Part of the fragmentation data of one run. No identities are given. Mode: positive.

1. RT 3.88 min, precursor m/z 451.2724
(62.929 100),(64.927 47),(65.038 13),(67.053 29),(68.049 7),(69.070 14),
(70.065 28),(71.049 16),(71.085 6),(72.936 9),(73.027 15),(77.038 33),
(79.054 19),(80.053 12),(81.069 25),(84.080 9),(87.043 14),(88.076 7),
(89.059 38),(90.976 13),(91.053 28),(93.068 8),(94.065 9),(95.084 9),
(97.066 9),(99.042 8),(102.090 13),(105.069 12),(107.085 9),(109.101 8),
(115.052 8),(119.084 6),(123.079 13),(123.115 8),(133.086 16),(158.963 6)

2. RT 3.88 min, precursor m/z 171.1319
(62.929 100),(64.927 44),(65.038 13),(67.054 25),(69.069 15),(70.065 36),
(71.049 14),(73.028 12),(77.038 31),(79.053 24),(80.052 11),(81.069 22),
(83.049 6),(84.081 10),(87.043 26),(88.076 9),(89.059 41),(90.975 10),
(91.054 26),(93.069 17),(94.065 6),(95.049 6),(95.085 12),(97.065 8),
(99.044 8),(102.090 12),(105.070 13),(106.063 6),(107.049 7),(107.084 9),
(109.100 6),(115.052 7),(119.085 6),(123.080 10),(123.116 8),(133.085 11)

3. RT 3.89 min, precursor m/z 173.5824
(62.929 100),(64.927 38),(65.038 13),(67.054 27),(69.070 14),(70.065 35),
(71.049 11),(71.084 7),(73.028 16),(77.038 31),(79.054 20),(80.052 10),
(81.069 22),(83.048 7),(83.086 6),(84.080 15),(87.044 18),(88.075 11),
(89.059 40),(90.976 8),(91.054 32),(93.056 7),(93.069 14),(95.085 9),
(99.043 8),(102.091 9),(105.069 15),(106.066 8),(107.084 9),(109.067 7),
(117.067 7),(123.080 11),(123.116 11),(128.060 7),(133.085 14),(159.066 7)

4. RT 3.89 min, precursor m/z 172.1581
(60.079 7),(62.928 100),(64.927 37),(65.037 11),(67.054 29),(69.069 17),
(70.065 36),(71.048 17),(71.085 12),(73.027 17),(77.038 34),(78.042 6),
(79.054 27),(81.069 29),(83.049 7),(84.080 9),(87.044 20),(88.075 20),
(89.059 59),(90.976 14),(91.054 24),(93.068 15),(95.084 18),(97.064 11),
(102.090 13),(105.068 13),(107.049 9),(107.083 7),(108.081 6),(117.069 6),
(119.085 9),(123.080 10),(123.116 12),(124.111 7),(133.085 10),(159.066 10)

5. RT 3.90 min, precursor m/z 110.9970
(62.928 100),(64.926 39),(65.038 12),(67.053 30),(68.049 5),(69.033 7),
(69.069 14),(70.065 50),(71.049 8),(71.085 8),(71.929 6),(73.028 17),
(73.064 6),(77.038 29),(79.053 19),(80.052 13),(81.069 15),(82.065 5),
(83.085 5),(84.080 10),(87.044 18),(88.074 14),(89.059 43),(90.976 14),
(91.053 29),(93.068 7),(95.085 10),(97.064 6),(102.067 10),(102.090 8),
(103.053 5),(105.069 11),(106.064 7),(107.084 7),(109.064 5),(109.101 7)

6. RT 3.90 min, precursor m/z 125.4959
(62.929 100),(64.926 42),(65.038 18),(67.054 29),(67.934 8),(69.070 20),
(70.065 68),(71.048 15),(71.085 8),(73.028 13),(73.064 8),(77.038 35),
(79.054 18),(80.053 10),(81.069 28),(82.065 7),(83.047 8),(83.085 7),
(84.080 13),(87.044 20),(88.075 18),(89.059 42),(90.977 11),(91.054 27),
(93.070 14),(94.066 8),(95.085 11),(101.059 8),(102.091 10),(105.069 17),
(106.068 7),(107.084 9),(119.084 7),(121.100 9),(123.080 12),(123.116 11)

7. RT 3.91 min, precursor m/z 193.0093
(62.929 100),(64.927 39),(65.038 16),(67.053 26),(68.049 7),(69.033 7),
(69.070 14),(70.065 59),(71.048 12),(71.084 8),(72.937 7),(73.028 14),
(77.038 31),(79.054 26),(80.052 9),(81.069 23),(83.049 8),(84.080 10),
(87.044 14),(88.075 24),(89.059 39),(90.975 9),(91.053 20),(93.069 11),
(94.064 8),(95.085 10),(97.064 9),(99.043 7),(101.059 7),(102.091 9),
(105.069 8),(119.085 7),(120.081 7),(123.079 10),(123.116 7),(133.086 10)

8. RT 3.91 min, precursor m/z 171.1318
(62.929 100),(64.927 46),(65.038 11),(67.053 28),(69.070 14),(70.065 70),
(71.048 14),(71.085 12),(73.027 12),(77.038 29),(79.053 23),(80.052 11),
(81.070 23),(84.081 11),(87.043 22),(88.075 20),(89.059 41),(90.975 9),
(91.054 30),(93.069 9),(95.085 9),(97.065 7),(99.043 9),(102.090 12),
(103.053 7),(105.069 9),(106.066 8),(107.084 7),(109.100 9),(111.081 6),
(120.081 6),(123.080 8),(123.117 8),(131.083 6),(133.063 6),(133.085 13)

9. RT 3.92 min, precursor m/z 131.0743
(62.929 100),(64.927 40),(65.038 9),(67.054 24),(68.049 8),(69.070 11),
(70.065 51),(71.048 12),(71.085 11),(72.936 6),(73.027 18),(77.038 29),
(79.054 22),(80.053 13),(81.069 21),(83.049 8),(84.080 9),(87.043 21),
(88.075 20),(89.060 33),(90.976 12),(91.054 22),(93.070 13),(94.064 6),
(95.085 8),(99.043 6),(102.090 11),(103.053 5),(105.069 10),(106.066 7),
(107.049 6),(109.100 7),(119.084 7),(123.081 11),(123.115 8),(124.080 7)

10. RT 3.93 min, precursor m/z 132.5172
(62.929 100),(64.927 41),(65.038 19),(67.053 25),(69.033 6),(69.069 17),
(70.065 79),(71.048 14),(71.068 6),(71.085 11),(72.081 6),(73.028 16),
(77.038 43),(79.054 32),(80.054 11),(81.069 30),(84.080 9),(87.044 22),
(88.075 27),(89.059 36),(90.976 10),(91.053 24),(93.069 9),(94.065 7),
(95.052 7),(97.064 8),(102.066 7),(102.091 6),(105.069 10),(107.084 11),
(115.054 8),(117.068 7),(119.085 9),(121.100 6),(123.080 15),(123.116 8)

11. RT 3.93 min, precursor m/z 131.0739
(62.928 100),(64.927 38),(65.038 11),(67.054 22),(67.935 6),(69.069 12),
(70.065 80),(71.049 14),(71.085 14),(72.937 5),(73.028 16),(73.065 7),
(77.038 37),(79.054 28),(80.053 9),(81.069 23),(83.050 6),(87.043 23),
(88.075 17),(89.059 46),(90.976 11),(91.054 22),(92.050 5),(93.069 13),
(94.065 7),(95.085 12),(101.060 6),(102.090 13),(105.069 12),(106.064 8),
(107.086 9),(109.100 7),(115.052 7),(119.083 8),(123.080 8),(123.117 9)

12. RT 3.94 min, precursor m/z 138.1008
(60.080 7),(62.929 100),(64.927 43),(65.038 14),(67.053 24),(69.069 13),
(70.065 61),(71.049 15),(71.085 10),(72.937 6),(73.027 19),(73.064 8),
(77.038 36),(79.054 20),(80.051 9),(81.069 16),(83.049 6),(83.085 5),
(84.080 11),(87.043 19),(88.075 25),(89.059 56),(90.976 14),(91.053 21),
(93.069 14),(95.084 9),(97.064 11),(102.090 7),(105.069 12),(107.049 6),
(107.085 7),(109.099 8),(119.085 7),(123.080 12),(123.116 8),(133.085 13)

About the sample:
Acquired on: 6540 Q-TOF LC/MS
Preparation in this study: Purified toxin standards analysed by reverse-phase LC-MS/MS on an Agilent 6540 Q-TOF.
Study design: Each run is a single purified toxin, so there are no biological comparison groups.
Material: azaspiracid AZA-7
Run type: standard
Data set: MetaboLights MTBLS599 - GNPS Marine toxins spectral database for dereplication purpose
Tags: GNPS Metabolomics MetaboLights
